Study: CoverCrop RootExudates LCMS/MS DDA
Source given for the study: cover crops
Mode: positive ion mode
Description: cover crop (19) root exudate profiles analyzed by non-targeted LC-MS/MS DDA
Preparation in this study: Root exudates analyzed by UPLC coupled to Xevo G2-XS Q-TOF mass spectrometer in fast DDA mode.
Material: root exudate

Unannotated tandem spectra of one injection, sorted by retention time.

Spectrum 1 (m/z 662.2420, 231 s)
644.246,100 645.250,30 156.078,24
376.165,8 626.236,5

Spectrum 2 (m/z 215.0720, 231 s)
172.089,100 157.065,78 170.059,74
115.054,67 129.070,54 128.061,33
173.093,31 170.069,29 159.080,27
145.065,27

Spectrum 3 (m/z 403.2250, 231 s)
371.229,100 270.181,47 229.069,36
227.163,31 252.171,12 234.158,11
110.071,9 195.144,9 157.049,8
372.238,8

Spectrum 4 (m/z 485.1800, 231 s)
217.098,100 228.163,77 282.111,68
146.098,65 340.257,62 182.093,61
114.092,57 179.036,52 265.082,41
227.176,38

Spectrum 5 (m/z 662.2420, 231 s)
644.246,100 645.250,35 156.078,21
626.234,5 376.156,4

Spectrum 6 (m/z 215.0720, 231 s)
172.087,100 170.057,83 129.070,82
115.052,68 169.079,60 170.073,55
144.056,44 157.072,40 173.096,39
198.055,24

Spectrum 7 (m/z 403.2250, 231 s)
371.228,100 270.181,46 229.069,39
227.165,29 372.237,20 234.159,15
287.118,9 195.139,8 271.185,7
157.048,6

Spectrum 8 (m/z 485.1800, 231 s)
340.259,100 179.033,92 227.175,63
207.065,58 114.091,57 156.086,40
228.160,33 309.110,29 357.157,28
342.216,27

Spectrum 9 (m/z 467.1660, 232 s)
243.144,100 288.230,84 288.241,73
207.062,59 243.153,59 409.189,52
244.152,32 363.088,25 376.165,24
114.091,24

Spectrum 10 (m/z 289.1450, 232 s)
208.128,100 208.098,97 191.118,84
214.147,66 207.084,60 170.094,59
190.082,59 74.062,57 102.056,57
107.084,54

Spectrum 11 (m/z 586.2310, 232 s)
332.136,100 314.125,93 454.207,57
128.071,49 410.144,26 188.090,20
296.111,18 464.175,17 188.103,14
333.138,13

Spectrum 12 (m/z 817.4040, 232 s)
229.118,100 817.414,37 589.293,9
343.161,8 230.123,8 686.350,6
589.316,5

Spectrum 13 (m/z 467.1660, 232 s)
288.230,100 243.146,73 207.066,35
142.093,32 376.163,31 408.216,29
114.097,26 142.104,21 346.116,21
385.134,17

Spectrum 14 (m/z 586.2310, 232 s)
314.124,100 332.136,76 454.209,64
128.072,47 410.145,22 188.090,18
446.160,14 315.134,14 464.186,12
296.109,9

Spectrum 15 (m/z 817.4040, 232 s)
229.118,100 229.129,16 230.121,9
589.296,8 609.311,8 686.362,7
800.388,6 590.296,5

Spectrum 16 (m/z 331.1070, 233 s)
227.090,100 215.053,67 134.047,35
250.112,25 98.024,14 116.034,12
314.165,12 156.105,8 157.087,8
228.094,8

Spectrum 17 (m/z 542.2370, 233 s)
270.134,100 144.102,87 420.184,74
288.142,49 84.082,39 410.227,25
402.178,18 421.190,17 205.071,17
260.107,12

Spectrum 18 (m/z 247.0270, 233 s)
130.030,100 165.103,86 148.041,71
148.073,64 133.053,46 160.040,36
134.100,27 145.074,26 130.068,25
146.095,23

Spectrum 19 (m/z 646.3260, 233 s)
420.186,100 270.140,52 288.145,48
438.207,43 629.332,38 270.128,33
584.808,29 191.147,29 523.209,29
514.285,29

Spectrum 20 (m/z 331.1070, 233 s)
227.089,100 215.053,61 250.106,29
134.048,17 116.033,16 157.084,13
156.101,12 98.025,11 215.127,9
216.123,9

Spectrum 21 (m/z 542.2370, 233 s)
270.135,100 420.187,68 144.102,62
288.146,39 410.222,33 84.081,31
402.180,9 126.093,8 271.137,8
240.123,7

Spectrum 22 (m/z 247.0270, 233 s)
130.029,100 165.099,56 165.108,56
160.040,52 148.041,50 105.031,29
166.122,27 149.027,27 112.114,26
133.055,22

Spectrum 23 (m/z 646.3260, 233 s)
420.187,100 628.338,44 288.151,36
270.133,33 454.194,31 438.194,26
514.294,25 270.145,25 420.209,19
629.225,19

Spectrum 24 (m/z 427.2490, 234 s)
185.165,100 213.160,62 149.023,31
116.070,29 215.138,17 86.097,14
216.069,12 186.171,9 265.103,8
203.052,5

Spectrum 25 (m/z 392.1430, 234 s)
126.056,100 149.024,86 108.047,34
208.130,28 97.029,18 374.161,17
226.149,16 244.150,13 98.059,12
226.138,12

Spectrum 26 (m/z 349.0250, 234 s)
288.161,100 170.098,92 135.080,72
120.083,67 253.181,63 331.180,53
100.112,48 130.068,47 252.173,46
306.172,44

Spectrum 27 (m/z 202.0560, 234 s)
130.029,100 104.049,92 121.076,49
130.036,41 104.057,36 102.034,33
130.065,29 160.038,23 131.035,18
121.085,17

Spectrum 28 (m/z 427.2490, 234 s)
185.165,100 213.160,82 149.024,52
116.071,43 216.066,19 215.139,16
86.097,12 188.071,10 203.055,7
149.036,7

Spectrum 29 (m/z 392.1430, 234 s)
126.054,100 149.023,81 208.135,41
374.159,33 108.044,31 244.154,25
97.030,21 244.171,15 127.038,12
226.143,12

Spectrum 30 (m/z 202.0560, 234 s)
104.050,100 121.079,43 130.028,42
130.064,22 128.062,19 157.072,18
129.068,17 130.034,14 160.041,12
121.071,11
